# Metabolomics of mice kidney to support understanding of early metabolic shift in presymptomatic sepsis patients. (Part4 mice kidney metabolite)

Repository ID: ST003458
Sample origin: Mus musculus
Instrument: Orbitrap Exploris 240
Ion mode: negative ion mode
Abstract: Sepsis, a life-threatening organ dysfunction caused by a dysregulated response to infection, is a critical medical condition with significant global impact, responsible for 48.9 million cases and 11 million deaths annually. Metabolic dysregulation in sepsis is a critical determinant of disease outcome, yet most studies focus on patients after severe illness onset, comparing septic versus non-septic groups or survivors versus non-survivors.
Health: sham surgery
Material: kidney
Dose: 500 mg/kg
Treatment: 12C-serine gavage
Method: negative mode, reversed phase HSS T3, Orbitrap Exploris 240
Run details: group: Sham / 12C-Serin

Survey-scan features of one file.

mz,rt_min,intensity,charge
414.945,5.05,5.5e4,-
383.042,5.05,4.8e4,-
571.131,5.06,2.7e5,-
145.051,5.06,1.9e5,-
431.063,5.06,1.7e5,-
232.931,5.06,1.5e5,1
135.032,5.06,1.4e5,-
366.998,5.06,9.3e4,-
343.995,5.06,9.3e4,-
205.035,5.06,8.8e4,-
229.937,5.06,7.5e4,-
185.947,5.06,7.0e4,-
203.087,5.06,5.8e4,-
157.931,5.06,5.8e4,-
459.996,5.07,3.3e5,-
485.944,5.07,2.2e5,-
237.091,5.07,2.1e5,-
449.968,5.07,2.0e5,-
484.936,5.07,1.9e5,-
487.941,5.07,1.3e5,-
486.932,5.07,1.2e5,-
428.059,5.07,1.1e5,-
415.231,5.07,9.5e4,-
504.994,5.07,8.3e4,-
559.922,5.07,7.5e4,-
332.146,5.07,6.4e4,-
522.910,5.07,4.9e4,-
288.120,5.09,1.0e5,-
494.966,5.09,6.4e4,-
272.162,5.10,9.0e4,-
267.099,5.11,2.0e5,-
340.151,5.11,6.4e4,-
282.084,5.12,2.4e5,-
401.071,5.12,6.9e4,-
432.124,5.13,2.6e5,1
354.107,5.13,1.3e5,-
330.167,5.13,1.1e5,-
318.131,5.13,7.9e4,-
381.126,5.13,7.8e4,-
322.002,5.13,7.7e4,-
311.974,5.13,7.3e4,-
332.031,5.13,7.1e4,-
329.183,5.13,6.8e4,-
227.905,5.13,6.2e4,-
237.933,5.13,4.8e4,-
346.046,5.14,3.7e5,1
325.989,5.14,3.6e5,-
336.018,5.14,3.5e5,-
327.986,5.14,2.2e5,-
428.215,5.14,1.4e5,-
338.015,5.14,1.2e5,-
301.049,5.14,8.2e4,-
278.115,5.15,1.9e5,-
237.088,5.15,1.2e5,-
136.863,5.15,1.1e5,-
294.110,5.17,1.1e5,-
360.141,5.18,1.1e5,-
251.104,5.20,4.0e5,-
343.198,5.20,8.4e4,-
485.285,5.20,6.0e4,-
182.046,5.20,5.4e4,-
100.934,5.21,2.5e5,-
197.902,5.21,2.2e5,-
163.847,5.21,1.5e5,-
209.834,5.21,1.3e5,-
257.819,5.21,1.0e5,-
373.173,5.21,9.1e4,-
91.912,5.21,5.8e4,-
123.878,5.21,5.8e4,-
283.856,5.21,5.5e4,-
219.863,5.22,1.1e5,-
123.902,5.22,1.1e5,-
238.875,5.22,9.1e4,-
153.913,5.22,6.7e4,-
308.125,5.24,1.9e5,-
138.907,5.24,8.3e4,-
511.793,5.24,7.9e4,1
303.913,5.24,6.2e4,-
308.864,5.24,4.9e4,-
141.868,5.24,4.7e4,-
155.874,5.25,2.2e5,-
239.903,5.25,1.6e5,-
332.031,5.25,1.5e5,-
322.003,5.25,1.4e5,-
311.974,5.25,9.5e4,-
558.290,5.26,8.8e4,-
199.899,5.26,7.9e4,-
133.907,5.26,7.3e4,-
845.376,5.26,6.1e4,-
207.837,5.27,3.9e5,-
205.840,5.27,3.8e5,-
137.899,5.27,3.8e5,-
129.936,5.27,2.6e5,-
281.114,5.27,1.6e5,-
161.850,5.27,1.5e5,-
177.957,5.27,1.5e5,-
144.923,5.27,1.3e5,-
173.926,5.27,1.1e5,-
129.867,5.27,1.1e5,-
187.873,5.27,9.1e4,-
119.908,5.27,8.5e4,-
85.947,5.27,8.5e4,-
223.902,5.27,8.5e4,-
248.904,5.27,7.6e4,-
228.846,5.27,7.5e4,-
293.885,5.27,7.3e4,-
465.787,5.27,7.1e4,1
189.870,5.27,7.1e4,-
213.915,5.27,6.9e4,-
213.873,5.27,6.7e4,-
199.805,5.27,6.1e4,-
101.934,5.27,5.7e4,-
252.916,5.27,5.7e4,-
352.853,5.27,5.4e4,-
656.715,5.27,4.8e4,1
165.844,5.27,4.7e4,-
275.880,5.30,5.2e4,-
453.786,5.30,5.0e4,-
251.104,5.31,3.9e5,1
233.097,5.31,3.7e5,-
357.961,5.31,2.7e5,-
344.183,5.31,2.0e5,-
321.985,5.31,1.9e5,-
359.958,5.31,1.8e5,-
332.014,5.31,1.3e5,-
307.856,5.31,1.3e5,-
375.968,5.31,5.1e4,-
340.005,5.32,2.6e5,-
342.002,5.32,1.8e5,-
531.221,5.32,1.8e5,-
352.030,5.32,1.2e5,-
315.065,5.32,9.4e4,-
341.012,5.32,7.5e4,-
323.981,5.32,6.6e4,-
149.887,5.32,6.5e4,-
360.062,5.33,3.2e5,1
350.034,5.33,2.9e5,-
400.231,5.33,6.5e4,-
305.036,5.33,5.5e4,-
397.061,5.34,2.5e5,-
427.991,5.34,1.3e5,-
407.933,5.34,1.3e5,-
382.993,5.34,9.8e4,-
409.930,5.34,8.0e4,-
295.094,5.35,1.9e5,-
277.083,5.35,9.8e4,-
309.109,5.36,2.3e5,-
292.130,5.36,9.9e4,-
131.035,5.36,6.3e4,-
316.152,5.36,5.7e4,-
468.294,5.36,5.4e4,-
455.155,5.38,6.9e4,-
482.790,5.38,5.0e4,-
380.082,5.39,3.0e5,1
390.954,5.39,2.8e5,-
180.900,5.39,2.5e5,-
400.983,5.39,2.2e5,-
392.951,5.39,1.8e5,-
411.012,5.39,1.4e5,-
266.089,5.39,1.3e5,-
302.066,5.39,1.3e5,-
533.172,5.39,9.5e4,-
153.900,5.39,8.3e4,-
197.890,5.39,8.1e4,-
402.980,5.39,6.5e4,-
320.886,5.39,6.4e4,-
223.058,5.39,5.9e4,-
170.871,5.40,2.5e5,-
292.167,5.40,2.0e5,-
248.887,5.40,1.0e5,-
373.220,5.40,7.3e4,-
203.906,5.40,5.1e4,-
163.929,5.40,5.1e4,-
183.848,5.41,1.8e5,-
395.157,5.41,1.3e5,-
326.830,5.41,1.3e5,-
238.858,5.41,1.1e5,-
187.861,5.42,1.5e5,-
397.061,5.42,1.4e5,-
185.845,5.42,1.1e5,-
189.858,5.42,9.8e4,-
231.871,5.42,9.0e4,-
168.836,5.42,8.6e4,-
265.119,5.43,3.2e5,-
144.067,5.43,3.0e5,-
389.984,5.43,6.5e4,-
627.845,5.43,5.9e4,-
304.908,5.43,5.6e4,-
221.842,5.44,1.7e5,-
233.097,5.44,1.2e5,-
197.808,5.44,1.1e5,-
255.822,5.44,1.1e5,-
278.960,5.44,9.4e4,-
288.989,5.44,9.4e4,-
195.811,5.44,9.0e4,-
357.961,5.44,7.5e4,-
314.937,5.44,6.8e4,-
400.013,5.44,6.4e4,-
391.982,5.44,5.4e4,-
230.843,5.44,4.9e4,-
